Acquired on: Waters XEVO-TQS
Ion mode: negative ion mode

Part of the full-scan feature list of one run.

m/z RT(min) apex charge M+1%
284.054 13.00 3.6e6 - -
156.527 13.00 3.3e6 - -
198.909 13.00 2.9e6 - -
293.081 13.00 2.6e6 - -
281.173 13.00 2.3e6 - -
253.005 13.00 2.1e6 - -
452.222 13.00 2.0e6 - -
336.996 13.00 1.8e6 - -
336.932 13.00 1.7e6 - -
325.409 13.04 5.2e6 - -
157.167 13.04 3.8e6 - -
449.597 13.04 3.3e6 - -
339.493 13.04 2.0e6 - -
176.566 13.04 1.9e6 - -
264.785 13.09 3.9e6 - -
311.005 13.09 3.7e6 - -
179.575 13.09 2.8e6 - -
270.867 13.09 2.6e6 - -
293.145 13.09 2.5e6 - -
298.650 13.09 2.1e6 - -
254.478 13.09 2.1e6 - -
176.502 13.09 2.1e6 - -
156.463 13.09 1.9e6 - -
180.215 13.13 3.4e6 - -
296.986 13.13 3.2e6 - -
498.887 13.13 3.1e6 - -
311.198 13.13 2.6e6 - -
147.179 13.13 2.3e6 - -
338.661 13.13 2.0e6 - -
146.667 13.18 3.5e6 - -
498.695 13.18 3.3e6 - -
256.655 13.18 2.6e6 - -
116.640 13.18 2.6e6 - -
380.783 13.18 2.2e6 - -
451.582 13.18 2.0e6 - -
256.078 13.22 4.2e6 - -
156.655 13.22 4.1e6 - -
154.478 13.22 3.9e6 - -
284.182 13.22 2.8e6 - -
310.877 13.22 2.7e6 - -
176.694 13.22 2.4e6 - -
420.919 13.26 3.4e6 - -
311.262 13.26 2.9e6 - -
452.926 13.26 2.4e6 - -
425.336 13.26 2.1e6 - -
421.176 13.26 1.8e6 - -
283.926 13.31 3.5e6 - -
311.133 13.31 3.0e6 - -
116.833 13.31 2.8e6 - -
498.439 13.31 2.8e6 - -
498.503 13.31 2.6e6 - -
338.597 13.31 2.4e6 - -
252.877 13.35 3.3e6 - -
150.445 13.35 2.8e6 - -
397.106 13.35 2.7e6 - -
136.232 13.35 2.5e6 - -
177.078 13.35 2.3e6 - -
311.326 13.35 2.3e6 - -
278.677 13.35 2.1e6 - -
278.933 13.35 2.0e6 - -
338.981 13.40 3.6e6 - -
252.685 13.40 2.7e6 - -
240.906 13.40 2.4e6 - -
396.978 13.40 2.2e6 - -
421.432 13.40 2.0e6 - -
232.711 13.40 1.9e6 - -
176.886 13.44 3.5e6 - -
264.529 13.44 2.0e6 - -
292.953 13.44 1.9e6 - -
157.103 13.48 4.0e6 - -
236.617 13.48 3.2e6 - -
176.630 13.48 2.9e6 - -
280.789 13.48 2.3e6 - -
135.527 13.48 1.9e6 - -
398.963 13.53 2.4e6 - -
201.342 13.57 4.0e6 - -
298.842 13.57 3.4e6 - -
232.775 13.57 2.6e6 - -
196.604 13.57 2.2e6 - -
338.789 13.57 2.2e6 - -
399.091 13.57 1.6e6 - -
499.015 13.61 3.3e6 - -
177.142 13.61 2.8e6 - -
398.643 13.61 2.3e6 - -
241.162 13.61 1.9e6 - -
241.226 13.61 1.9e6 - -
155.246 13.66 2.8e6 - -
238.921 13.66 2.6e6 - -
136.936 13.66 1.6e6 - -
136.040 13.70 3.4e6 - -
284.246 13.70 3.0e6 - -
196.668 13.70 2.9e6 - -
256.783 13.70 2.8e6 - -
147.115 13.70 2.7e6 - -
339.045 13.70 2.6e6 - -
254.478 13.70 2.5e6 - -
451.646 13.70 2.4e6 - -
253.197 13.70 2.3e6 - -
324.641 13.70 2.2e6 - -
398.771 13.70 2.1e6 - -
315.039 13.70 1.7e6 - -
116.897 13.75 3.2e6 - -
479.555 13.75 2.6e6 - -
256.847 13.75 1.6e6 - -
117.153 13.79 2.9e6 - -
353.128 13.79 2.2e6 - -
253.069 13.79 2.0e6 - -
252.941 13.83 2.9e6 - -
398.899 13.83 2.9e6 - -
398.707 13.83 2.5e6 - -
203.006 13.83 2.4e6 - -
324.705 13.83 1.8e6 - -
236.489 13.88 3.0e6 - -
399.155 13.88 2.8e6 - -
256.975 13.88 2.5e6 - -
398.835 13.88 2.4e6 - -
217.987 13.88 1.7e6 - -
236.873 13.92 4.3e6 - -
154.478 13.92 3.5e6 - -
310.813 13.92 2.6e6 - -
176.950 13.92 2.2e6 - -
218.179 13.92 2.1e6 - -
146.539 13.92 2.1e6 - -
338.661 13.92 1.9e6 - -
399.283 13.92 1.8e6 - -
170.932 13.92 1.8e6 - -
499.143 13.92 1.7e6 - -
200.445 13.97 3.7e6 - -
325.409 13.97 2.5e6 - -
298.458 13.97 2.4e6 - -
310.877 13.97 2.3e6 - -
219.843 13.97 2.2e6 - -
421.047 13.97 1.8e6 - -
217.923 14.01 2.7e6 - -
252.749 14.01 2.3e6 - -
217.731 14.01 2.1e6 - -
336.996 14.01 1.9e6 - -
256.911 14.01 1.9e6 - -
237.193 14.05 3.5e6 - -
236.809 14.05 3.3e6 - -
498.311 14.05 2.4e6 - -
217.539 14.05 2.1e6 - -
324.833 14.10 2.6e6 - -
284.438 14.10 2.1e6 - -
256.462 14.14 3.0e6 - -
193.083 14.14 1.9e6 - -
311.198 14.14 1.7e6 - -
193.019 14.19 3.3e6 - -
352.936 14.19 2.1e6 - -
374.765 14.19 2.1e6 - -
202.046 14.19 2.0e6 - -
292.953 14.19 2.0e6 - -
146.603 14.19 1.8e6 - -
158.768 14.19 1.7e6 - -
311.070 14.23 3.1e6 - -
256.655 14.23 2.7e6 - -
117.217 14.23 2.1e6 - -
114.912 14.23 2.0e6 - -
170.868 14.23 1.6e6 - -
155.182 14.27 2.3e6 - -
156.591 14.27 2.3e6 - -
311.133 14.27 1.9e6 - -
310.941 14.27 1.8e6 - -
240.970 14.27 1.7e6 - -
241.034 14.27 1.6e6 - -
264.977 14.32 2.9e6 - -
202.942 14.32 2.8e6 - -
284.054 14.32 2.0e6 - -
136.040 14.36 3.4e6 - -
253.326 14.36 2.5e6 - -
232.647 14.36 2.1e6 - -
202.750 14.36 1.9e6 - -
396.786 14.41 2.6e6 - -
398.515 14.41 2.1e6 - -
420.983 14.41 2.0e6 - -
293.017 14.41 1.5e6 - -
170.996 14.45 2.3e6 - -
151.405 14.45 1.9e6 - -
61.387 14.45 1.6e6 - -
325.153 14.49 3.3e6 - -
398.835 14.49 2.2e6 - -
221.124 14.49 1.9e6 - -
256.847 14.49 1.5e6 - -
256.975 14.54 2.3e6 - -
76.817 14.54 2.2e6 - -
381.039 14.54 1.8e6 - -
310.685 14.54 1.7e6 - -
227.142 14.54 1.5e6 - -
217.923 14.58 2.7e6 - -
168.883 14.58 2.3e6 - -
281.109 14.58 2.1e6 - -
202.878 14.58 2.1e6 - -
170.804 14.62 2.1e6 - -
398.899 14.62 1.5e6 - -
196.924 14.67 2.2e6 - -
284.310 14.67 2.1e6 - -
374.509 14.67 2.0e6 - -
135.783 14.67 1.9e6 - -
324.897 14.71 2.7e6 - -
220.164 14.71 2.3e6 - -
